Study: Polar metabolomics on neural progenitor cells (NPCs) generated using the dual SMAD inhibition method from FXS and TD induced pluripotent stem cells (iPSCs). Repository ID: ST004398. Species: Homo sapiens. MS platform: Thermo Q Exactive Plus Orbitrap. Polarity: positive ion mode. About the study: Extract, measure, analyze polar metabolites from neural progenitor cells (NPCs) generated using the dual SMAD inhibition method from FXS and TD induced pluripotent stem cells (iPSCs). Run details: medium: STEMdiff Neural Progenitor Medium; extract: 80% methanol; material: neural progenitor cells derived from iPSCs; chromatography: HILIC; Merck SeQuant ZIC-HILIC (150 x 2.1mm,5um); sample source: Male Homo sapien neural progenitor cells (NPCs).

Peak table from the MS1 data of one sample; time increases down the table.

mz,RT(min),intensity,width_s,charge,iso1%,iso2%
183.149,13.28,4.1e4,35,-,-,-
165.102,13.28,4.0e4,9,-,-,-
133.086,13.28,3.7e4,10,-,-,-
241.216,13.30,5.4e4,50,-,-,-
274.994,13.30,3.8e4,10,-,-,-
204.007,13.33,5.0e4,43,-,-,-
216.123,13.33,4.4e4,6,-,-,-
213.148,13.35,5.3e4,9,-,-,-
83.050,13.35,3.8e4,7,-,-,-
255.195,13.35,3.7e4,13,-,-,-
187.180,13.37,5.6e4,324,-,-,-
181.097,13.37,4.5e4,33,-,-,-
203.007,13.40,3.2e5,192,-,-,-
262.907,13.40,1.0e5,88,-,-,-
218.984,13.40,9.8e4,94,-,-,-
201.123,13.40,5.1e4,23,-,-,-
183.974,13.40,4.9e4,19,-,-,-
168.077,13.40,4.9e4,80,-,-,-
95.050,13.40,4.3e4,33,-,-,-
278.211,13.40,4.1e4,16,-,-,-
170.081,13.40,3.5e4,10,-,-,-
167.081,13.42,4.9e4,20,-,-,-
196.126,13.42,4.4e4,14,-,-,-
115.050,13.42,4.2e4,32,-,-,-
199.108,13.45,4.7e4,61,-,-,-
186.222,13.45,4.1e4,33,-,-,-
115.076,13.45,4.1e4,13,-,-,-
148.060,13.45,4.0e4,22,-,-,-
156.149,13.47,6.3e4,191,-,-,-
269.099,13.47,5.5e4,118,-,-,-
120.089,13.47,4.4e4,46,-,-,-
171.102,13.47,4.2e4,12,-,-,-
243.178,13.47,3.8e4,16,-,-,-
215.223,13.47,3.2e4,16,-,-,-
97.084,13.49,4.7e4,13,-,-,-
144.077,13.49,4.1e4,13,-,-,-
377.229,13.52,6.6e4,186,-,-,-
197.008,13.52,5.6e4,183,-,-,-
226.904,13.52,4.9e4,37,-,-,-
163.033,13.52,4.1e4,59,-,-,-
325.143,13.52,3.8e4,22,-,-,-
108.081,13.52,3.4e4,14,-,-,-
185.128,13.52,3.3e4,14,-,-,-
91.030,13.54,5.5e4,55,-,-,-
150.103,13.54,4.1e4,7,-,-,-
187.144,13.54,4.0e4,10,-,-,-
153.066,13.54,3.8e4,33,-,-,-
216.123,13.57,4.3e4,27,-,-,-
300.983,13.57,4.3e4,33,-,-,-
255.232,13.57,3.4e4,19,-,-,-
244.033,13.59,4.0e4,26,-,-,-
129.070,13.59,3.6e4,23,-,-,-
215.154,13.61,1.2e5,6,-,-,-
274.994,13.61,4.6e4,17,-,-,-
165.102,13.61,3.3e4,16,-,-,-
311.944,13.61,3.3e4,14,-,-,-
104.107,13.64,2.3e5,9,-,-,-
137.107,13.64,5.1e4,27,-,-,-
448.290,13.64,4.4e4,98,-,-,-
213.148,13.64,4.0e4,35,-,-,-
218.139,13.64,3.2e4,30,-,-,-
340.884,13.66,4.6e4,12,-,-,-
115.076,13.66,4.5e4,9,-,-,-
169.086,13.66,4.5e4,74,-,-,-
127.050,13.66,4.2e4,62,-,-,-
222.149,13.66,3.8e4,17,-,-,-
125.060,13.66,3.7e4,68,-,-,-
186.008,13.66,3.6e4,20,-,-,-
242.999,13.69,7.3e4,82,-,-,-
183.974,13.69,4.2e4,14,-,-,-
125.096,13.69,3.8e4,23,-,-,-
201.160,13.69,3.6e4,16,-,-,-
96.056,13.69,3.5e4,6,-,-,-
204.123,13.69,3.4e4,6,-,-,-
160.181,13.71,4.4e4,14,-,-,-
237.112,13.71,2.8e4,9,-,-,-
254.175,13.73,3.9e4,27,-,-,-
301.932,13.73,3.7e4,22,-,-,-
417.376,13.76,4.5e4,55,-,-,-
140.071,13.76,3.9e4,39,-,-,-
229.235,13.76,3.8e4,16,-,-,-
195.974,13.76,3.7e4,10,-,-,-
256.263,13.76,3.0e4,10,-,-,-
205.004,13.78,5.9e4,133,-,-,-
236.149,13.78,4.8e4,65,-,-,-
277.180,13.78,4.1e4,9,-,-,-
202.144,13.78,3.6e4,35,-,-,-
99.067,13.78,3.6e4,38,-,-,-
297.242,13.78,3.4e4,13,-,-,-
221.074,13.78,3.3e4,17,-,-,-
142.052,13.81,6.5e4,163,-,-,-
214.099,13.81,5.2e4,163,-,-,-
83.050,13.81,3.8e4,20,-,-,-
108.081,13.81,3.4e4,9,-,-,-
207.138,13.83,3.9e4,9,-,-,-
252.163,13.85,8.1e4,27,-,-,-
173.156,13.85,4.1e4,10,-,-,-
219.989,13.85,4.0e4,19,-,-,-
127.123,13.85,3.5e4,46,-,-,-
181.097,13.85,3.4e4,16,-,-,-
151.112,13.88,4.0e4,33,-,-,-
378.901,13.88,3.5e4,16,-,-,-
201.972,13.90,2.0e5,193,-,-,-
166.123,13.90,4.6e4,23,-,-,-
302.966,13.90,4.5e4,78,-,-,-
164.107,13.90,4.2e4,78,-,-,-
144.077,13.90,4.0e4,25,-,-,-
226.180,13.90,3.6e4,12,-,-,-
147.076,13.93,2.6e5,9,-,-,-
148.060,13.93,1.1e5,12,-,-,-
170.092,13.93,3.9e4,20,-,-,-
238.167,13.93,3.8e4,33,-,-,-
225.148,13.93,3.5e4,22,-,-,-
175.113,13.95,6.5e4,19,-,-,-
303.921,13.95,5.6e4,79,-,-,-
171.157,13.95,3.8e4,13,-,-,-
362.211,13.95,3.8e4,6,-,-,-
239.106,13.97,4.6e5,9,-,-,-
193.108,13.97,3.8e4,23,-,-,-
208.170,13.97,3.5e4,29,-,-,-
436.342,14.00,4.0e4,62,-,-,-
179.990,14.00,3.5e4,19,-,-,-
198.949,14.02,3.5e4,14,-,-,-
256.263,14.02,3.4e4,10,-,-,-
121.101,14.05,4.2e4,19,-,-,-
115.050,14.05,3.8e4,46,-,-,-
194.126,14.05,2.8e4,6,-,-,-
109.065,14.07,4.4e4,102,-,-,-
120.056,14.07,4.1e4,28,-,-,-
165.102,14.07,3.9e4,17,-,-,-
259.963,14.07,3.4e4,10,-,-,-
145.122,14.07,3.0e4,9,-,-,-
217.950,14.10,8.8e4,79,-,-,-
201.123,14.10,5.2e4,43,-,-,-
190.050,14.10,5.0e4,192,-,-,-
186.222,14.10,4.1e4,13,-,-,-
183.975,14.10,4.1e4,28,-,-,-
301.932,14.10,3.7e4,17,-,-,-
97.085,14.10,3.6e4,32,-,-,-
88.095,14.10,3.6e4,19,-,-,-
197.117,14.10,3.3e4,12,-,-,-
123.051,14.10,3.3e4,38,-,-,-
129.070,14.10,3.2e4,22,-,-,-
243.178,14.12,4.3e4,9,-,-,-
222.149,14.12,3.8e4,17,-,-,-
196.126,14.12,3.8e4,22,-,-,-
168.077,14.12,3.7e4,12,-,-,-
137.096,14.12,3.3e4,10,-,-,-
127.112,14.12,3.3e4,14,-,-,-
171.143,14.14,3.0e4,12,-,-,-
75.094,14.17,3.9e4,35,-,-,-
340.884,14.17,3.6e4,22,-,-,-
209.117,14.17,3.3e4,9,-,-,-
227.164,14.17,3.2e4,12,-,-,-
151.075,14.19,3.7e4,28,-,-,-
255.159,14.19,3.2e4,14,-,-,-
165.070,14.22,4.4e4,13,-,-,-
251.070,14.22,3.5e4,16,-,-,-
184.133,14.22,3.4e4,10,-,-,-
302.196,14.22,3.4e4,7,-,-,-
190.126,14.22,3.3e4,12,-,-,-
173.128,14.24,3.9e4,55,-,-,-
108.081,14.24,3.4e4,25,-,-,-
151.112,14.24,3.1e4,13,-,-,-
226.180,14.26,4.2e4,17,-,-,-
198.124,14.26,3.7e4,10,-,-,-
159.100,14.26,3.2e4,12,-,-,-
120.024,14.29,4.1e4,12,-,-,-
137.107,14.31,3.2e4,10,-,-,-
171.157,14.34,4.5e4,13,-,-,-
123.060,14.34,3.9e4,30,-,-,-
417.376,14.34,3.9e4,12,-,-,-
142.142,14.34,3.8e4,42,-,-,-
124.112,14.36,5.2e4,127,-,-,-
325.143,14.36,4.7e4,132,-,-,-
186.008,14.36,3.7e4,29,-,-,-
140.071,14.36,3.7e4,10,-,-,-
202.918,14.38,4.2e4,20,-,-,-
193.095,14.38,4.1e4,16,-,-,-
183.149,14.38,4.0e4,17,-,-,-
243.178,14.38,3.8e4,20,-,-,-
297.242,14.38,3.2e4,7,-,-,-
158.922,14.38,3.2e4,6,-,-,-
239.106,14.41,4.7e5,7,-,-,-
132.077,14.41,2.6e5,9,-,-,-
162.929,14.41,4.9e4,30,-,-,-
153.066,14.41,3.4e4,22,-,-,-
192.102,14.41,3.2e4,14,-,-,-
222.149,14.43,3.3e4,10,-,-,-
155.982,14.43,2.8e4,10,-,-,-
114.128,14.46,5.1e4,162,-,-,-
115.076,14.46,4.0e4,29,-,-,-
377.926,14.46,3.2e4,13,-,-,-
198.950,14.46,3.2e4,14,-,-,-
107.086,14.48,5.5e4,111,-,-,-
83.050,14.48,3.5e4,12,-,-,-
170.092,14.51,4.5e4,29,-,-,-
199.108,14.51,4.2e4,12,-,-,-
315.272,14.53,4.0e4,23,-,-,-
184.133,14.53,3.5e4,33,-,-,-
238.167,14.53,3.4e4,25,-,-,-
181.086,14.53,3.3e4,12,-,-,-
254.175,14.58,4.4e4,17,-,-,-
196.126,14.58,3.6e4,17,-,-,-
208.170,14.58,3.3e4,33,-,-,-
145.122,14.58,3.0e4,12,-,-,-
140.071,14.58,2.9e4,10,-,-,-
171.156,14.60,4.5e4,16,-,-,-
162.076,14.60,4.3e4,101,-,-,-
171.138,14.60,4.2e4,67,-,-,-
245.136,14.63,1.6e5,7,-,-,-
129.070,14.63,3.8e4,54,-,-,-
228.196,14.63,3.7e4,17,-,-,-
313.176,14.63,2.7e4,17,-,-,-
153.066,14.65,4.3e4,25,-,-,-
274.944,14.65,3.9e4,13,-,-,-
123.007,14.65,3.5e4,32,-,-,-
147.076,14.67,4.1e5,6,-,-,-
132.077,14.67,2.5e5,6,-,-,-
148.060,14.67,1.3e5,10,-,-,-
96.056,14.67,4.3e4,94,-,-,-
142.061,14.67,3.7e4,7,-,-,-
183.149,14.70,4.4e4,9,-,-,-
241.179,14.72,4.5e4,74,-,-,-
162.929,14.72,4.3e4,7,-,-,-
91.029,14.72,4.0e4,26,-,-,-
123.117,14.72,3.6e4,19,-,-,-
120.024,14.75,5.1e4,29,-,-,-
194.126,14.75,3.4e4,32,-,-,-
396.916,14.75,3.1e4,9,-,-,-
196.091,14.75,2.8e4,9,-,-,-
155.982,14.77,3.4e4,12,-,-,-
170.081,14.77,3.2e4,7,-,-,-
246.170,14.80,4.0e4,16,-,-,-
192.102,14.80,3.4e4,9,-,-,-
238.180,14.82,4.7e4,49,-,-,-
207.138,14.82,4.3e4,56,-,-,-
137.107,14.84,5.7e4,64,-,-,-
181.097,14.84,4.5e4,45,-,-,-
97.085,14.84,4.1e4,51,-,-,-
219.989,14.84,4.0e4,17,-,-,-
198.124,14.84,3.7e4,13,-,-,-
219.185,14.84,3.5e4,26,-,-,-
163.033,14.84,3.5e4,16,-,-,-
222.149,14.84,3.2e4,23,-,-,-
171.157,14.87,4.6e4,12,-,-,-
171.102,14.87,4.2e4,23,-,-,-
176.092,14.87,3.9e4,45,-,-,-
254.175,14.87,3.6e4,12,-,-,-
75.094,14.87,3.5e4,27,-,-,-
193.095,14.87,3.5e4,16,-,-,-
167.081,14.89,4.8e4,78,-,-,-
183.138,14.89,3.5e4,25,-,-,-
252.144,14.89,3.2e4,13,-,-,-
151.075,14.89,3.2e4,17,-,-,-
140.071,14.92,4.0e4,9,-,-,-
199.133,14.92,3.7e4,74,-,-,-
147.055,14.94,4.1e4,59,-,-,-
398.232,14.94,3.2e4,7,-,-,-
187.097,14.96,4.2e4,67,-,-,-
255.195,14.96,3.2e4,20,-,-,-
201.123,14.99,4.5e4,48,-,-,-
315.272,14.99,4.1e4,25,-,-,-
171.157,14.99,4.1e4,9,-,-,-
186.008,14.99,4.0e4,38,-,-,-
133.086,14.99,3.7e4,26,-,-,-
211.169,14.99,3.5e4,9,-,-,-
198.112,15.04,5.4e4,182,-,-,-
251.070,15.04,3.6e4,45,-,-,-
198.949,15.04,3.5e4,39,-,-,-
277.179,15.04,3.5e4,16,-,-,-
147.076,15.06,2.1e5,6,-,-,-
132.077,15.06,1.3e5,9,-,-,-
95.050,15.06,4.1e4,96,-,-,-
123.007,15.06,4.0e4,33,-,-,-
192.102,15.08,4.1e4,17,-,-,-
257.152,15.08,3.3e4,20,-,-,-
153.066,15.11,4.4e4,53,-,-,-
219.989,15.11,4.3e4,17,-,-,-
91.030,15.11,4.0e4,25,-,-,-
115.050,15.11,3.8e4,26,-,-,-
218.139,15.11,3.7e4,51,-,-,-
175.112,15.11,3.5e4,29,-,-,-
147.055,15.11,3.2e4,13,-,-,-
181.086,15.11,3.2e4,10,-,-,-
123.092,15.13,4.2e4,14,-,-,-
121.101,15.13,4.2e4,46,-,-,-
111.081,15.13,3.9e4,17,-,-,-
297.242,15.13,3.6e4,27,-,-,-
216.123,15.16,4.3e4,116,-,-,-
193.095,15.18,4.6e4,61,-,-,-
199.108,15.18,3.6e4,20,-,-,-
196.126,15.18,3.2e4,25,-,-,-
225.185,15.23,4.2e4,12,-,-,-
228.196,15.23,3.3e4,22,-,-,-
259.963,15.23,2.8e4,12,-,-,-
251.070,15.23,2.8e4,9,-,-,-
145.170,15.30,4.5e4,12,-,-,-
186.222,15.30,4.4e4,85,-,-,-
227.127,15.30,3.0e4,20,-,-,-
120.056,15.33,4.4e4,84,-,-,-
179.990,15.33,4.0e4,68,-,-,-
208.169,15.33,3.9e4,27,-,-,-
222.149,15.33,3.7e4,42,-,-,-
302.196,15.33,3.3e4,7,-,-,-
211.108,15.33,3.1e4,9,-,-,-
181.031,15.35,8.9e4,173,-,-,-
144.077,15.35,4.6e4,101,-,-,-
212.085,15.35,3.6e4,9,-,-,-
133.076,15.35,3.3e4,9,-,-,-
137.096,15.37,3.5e4,17,-,-,-
201.160,15.37,3.2e4,9,-,-,-
138.103,15.40,4.3e4,175,-,-,-
346.982,15.42,4.1e4,51,-,-,-
377.926,15.42,3.7e4,13,-,-,-
127.112,15.42,3.6e4,45,-,-,-
129.070,15.45,3.6e4,10,-,-,-
197.128,15.47,4.6e4,113,-,-,-
315.272,15.47,3.8e4,43,-,-,-
212.105,15.47,3.3e4,9,-,-,-
155.982,15.47,3.1e4,12,-,-,-
202.144,15.49,4.6e4,74,-,-,-
171.156,15.49,4.1e4,14,-,-,-
211.169,15.49,4.1e4,32,-,-,-
170.092,15.52,3.9e4,36,-,-,-
133.086,15.52,3.4e4,22,-,-,-
169.086,15.54,4.9e4,67,-,-,-
165.102,15.54,3.9e4,48,-,-,-
239.106,15.57,1.7e5,10,-,-,-
132.077,15.57,1.0e5,10,-,-,-
162.076,15.57,4.8e4,61,-,-,-
285.200,15.57,4.1e4,33,-,-,-
97.084,15.59,3.8e4,9,-,-,-
123.092,15.61,5.5e4,30,-,-,-
164.107,15.61,5.0e4,36,-,-,-
167.081,15.61,4.8e4,66,-,-,-
269.099,15.61,4.6e4,46,-,-,-
165.070,15.61,4.2e4,13,-,-,-
127.123,15.61,4.0e4,19,-,-,-
188.941,15.61,3.8e4,10,-,-,-
259.963,15.61,3.8e4,9,-,-,-
85.040,15.61,3.2e4,16,-,-,-
195.974,15.64,4.6e4,126,-,-,-
145.122,15.64,3.2e4,25,-,-,-
313.175,15.64,3.1e4,16,-,-,-
127.050,15.66,4.9e4,33,-,-,-
171.156,15.66,4.5e4,10,-,-,-
197.117,15.66,4.3e4,42,-,-,-
436.341,15.66,3.8e4,23,-,-,-
205.004,15.66,3.3e4,13,-,-,-
139.112,15.66,3.2e4,26,-,-,-
454.869,15.69,6.1e4,175,-,-,-
133.076,15.69,4.7e4,13,-,-,-
150.103,15.69,4.4e4,9,-,-,-
448.290,15.69,4.4e4,61,-,-,-
220.118,15.69,4.2e4,25,-,-,-
129.070,15.69,3.6e4,9,-,-,-
198.149,15.69,3.6e4,10,-,-,-
179.990,15.71,4.6e4,26,-,-,-
123.051,15.71,4.0e4,85,-,-,-
212.085,15.71,3.6e4,17,-,-,-
145.170,15.71,3.3e4,7,-,-,-
88.095,15.74,4.4e4,103,-,-,-
82.066,15.74,3.8e4,36,-,-,-
185.128,15.74,3.0e4,12,-,-,-
226.180,15.76,4.8e4,85,-,-,-
186.008,15.76,4.3e4,22,-,-,-
198.124,15.78,4.3e4,14,-,-,-
275.175,15.78,3.6e4,10,-,-,-
228.196,15.78,3.5e4,20,-,-,-
255.159,15.78,3.4e4,29,-,-,-
375.013,15.78,3.3e4,13,-,-,-
239.106,15.81,1.3e5,13,-,-,-
132.077,15.81,9.6e4,10,-,-,-
233.967,15.81,5.9e4,137,-,-,-
257.967,15.83,5.4e4,137,-,-,-
193.143,15.83,4.3e4,14,-,-,-
151.112,15.83,4.2e4,64,-,-,-
165.077,15.83,4.0e4,7,-,-,-
373.321,15.83,3.1e4,7,-,-,-
171.156,15.86,4.2e4,6,-,-,-
174.001,15.86,4.2e4,13,-,-,-
123.060,15.86,3.8e4,75,-,-,-
123.007,15.86,3.5e4,23,-,-,-
75.094,15.88,3.7e4,14,-,-,-
209.117,15.88,3.7e4,7,-,-,-
257.153,15.88,3.7e4,30,-,-,-
187.097,15.88,3.6e4,14,-,-,-
236.164,15.90,5.1e4,182,-,-,-
251.070,15.90,3.7e4,9,-,-,-
196.126,15.90,3.6e4,16,-,-,-
208.169,15.93,4.6e4,16,-,-,-
219.989,15.93,4.4e4,42,-,-,-
90.111,15.93,3.8e4,19,-,-,-
108.081,15.93,3.6e4,14,-,-,-
302.196,15.93,3.6e4,43,-,-,-
215.223,15.93,3.3e4,12,-,-,-
259.963,15.93,3.2e4,7,-,-,-
171.157,15.95,4.3e4,23,-,-,-
186.185,15.95,3.5e4,20,-,-,-
